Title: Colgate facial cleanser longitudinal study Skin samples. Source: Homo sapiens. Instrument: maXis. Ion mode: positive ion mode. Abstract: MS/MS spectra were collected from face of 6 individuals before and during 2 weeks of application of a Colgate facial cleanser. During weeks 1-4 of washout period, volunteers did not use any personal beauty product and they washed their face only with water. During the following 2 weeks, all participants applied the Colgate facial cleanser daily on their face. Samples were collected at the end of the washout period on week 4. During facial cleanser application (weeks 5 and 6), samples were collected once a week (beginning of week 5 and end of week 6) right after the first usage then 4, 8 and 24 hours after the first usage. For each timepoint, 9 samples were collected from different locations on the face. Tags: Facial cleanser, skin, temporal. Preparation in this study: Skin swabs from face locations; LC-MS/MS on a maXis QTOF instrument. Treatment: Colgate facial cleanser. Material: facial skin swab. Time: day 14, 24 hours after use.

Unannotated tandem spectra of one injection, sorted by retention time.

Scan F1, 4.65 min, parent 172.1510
#  m/z  rel. int.
1  100.0751  208
2  113.1322  165
3  114.0893  442
4  125.1093  65
5  128.1084  557
6  143.1270  309
7  143.9910  126
8  156.1386  999
9  168.1375  456
10  170.1554  697
11  172.1538  223

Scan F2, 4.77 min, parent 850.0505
#  m/z  rel. int.
1  228.9134  42
2  299.9309  37
3  543.9641  45
4  656.0048  31
5  675.9791  106
6  676.9860  32
7  807.9967  999
8  809.0061  138
9  850.0461  223

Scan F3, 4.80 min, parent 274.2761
#  m/z  rel. int.
1  89.0807  999
2  91.0508  773
3  117.0504  476
4  123.1152  725
5  256.2489  630
6  257.1484  488
7  257.2104  297
8  257.2604  250

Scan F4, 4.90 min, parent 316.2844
#  m/z  rel. int.
1  147.0784  105
2  149.0568  545
3  155.1107  80
4  179.1845  78
5  199.0888  80
6  250.2516  185
7  260.2602  104
8  280.2660  999
9  281.2663  158
10  282.2760  85
11  298.2772  311
12  299.2143  75
13  299.2784  184
14  316.2890  584

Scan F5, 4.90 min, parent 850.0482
#  m/z  rel. int.
1  299.9281  32
2  451.9505  39
3  563.9664  49
4  655.9613  41
5  675.9765  116
6  676.9750  31
7  807.9947  999
8  809.0029  204
9  850.0433  430

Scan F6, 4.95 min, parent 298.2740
#  m/z  rel. int.
1  97.1041  88
2  197.1837  105
3  221.1528  100
4  239.2366  118
5  250.2493  142
6  257.2477  201
7  262.2577  216
8  263.0928  124
9  268.2705  82
10  278.2470  228
11  279.2361  136
12  280.2599  999
13  281.1935  117
14  281.2668  403

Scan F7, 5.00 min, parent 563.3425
#  m/z  rel. int.
1  153.1223  46
2  171.1396  64
3  267.1213  45
4  309.1731  82
5  311.1823  39
6  322.1879  44
7  387.0145  45
8  424.2027  45
9  505.3176  50
10  529.2438  38
11  546.3315  42
12  547.3619  39
13  561.3359  182
14  563.3472  999

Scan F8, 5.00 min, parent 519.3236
#  m/z  rel. int.
1  167.1031  261
2  172.1027  192
3  225.0800  165
4  257.1763  146
5  277.0969  224
6  281.1861  170
7  291.1945  200
8  335.2104  184
9  403.2535  160
10  417.2258  176
11  447.3241  192
12  517.2636  184
13  517.3051  474
14  519.3165  999

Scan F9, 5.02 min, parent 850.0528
#  m/z  rel. int.
1  195.1214  56
2  259.0736  55
3  309.1748  54
4  339.9369  63
5  357.1931  56
6  359.9388  88
7  368.9812  63
8  435.2460  59
9  563.9638  80
10  655.9642  59
11  675.9937  136
12  808.0014  999
13  809.0107  216
14  850.0524  498

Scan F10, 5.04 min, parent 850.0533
#  m/z  rel. int.
1  146.1188  49
2  228.9098  76
3  236.9623  68
4  245.9285  52
5  317.9461  71
6  318.1631  47
7  359.9401  120
8  563.9648  97
9  583.9642  53
10  675.9713  149
11  677.9803  57
12  807.9922  999
13  809.0058  211
14  850.0432  350

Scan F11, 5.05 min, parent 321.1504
#  m/z  rel. int.
1  95.0581  103
2  95.0847  144
3  98.1048  142
4  196.0764  127
5  209.1897  121
6  257.1812  86
7  273.1914  105
8  283.2880  156
9  304.1938  111
10  304.2370  90
11  313.2072  111
12  319.2254  47
13  319.2962  64
14  321.1458  999

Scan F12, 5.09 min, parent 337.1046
#  m/z  rel. int.
1  107.0694  124
2  155.1066  107
3  166.1082  72
4  167.0864  111
5  231.1660  78
6  256.2602  82
7  271.1556  92
8  275.1912  90
9  303.1509  72
10  317.1773  175
11  319.2232  116
12  335.2222  280
13  335.2950  185
14  337.1007  999
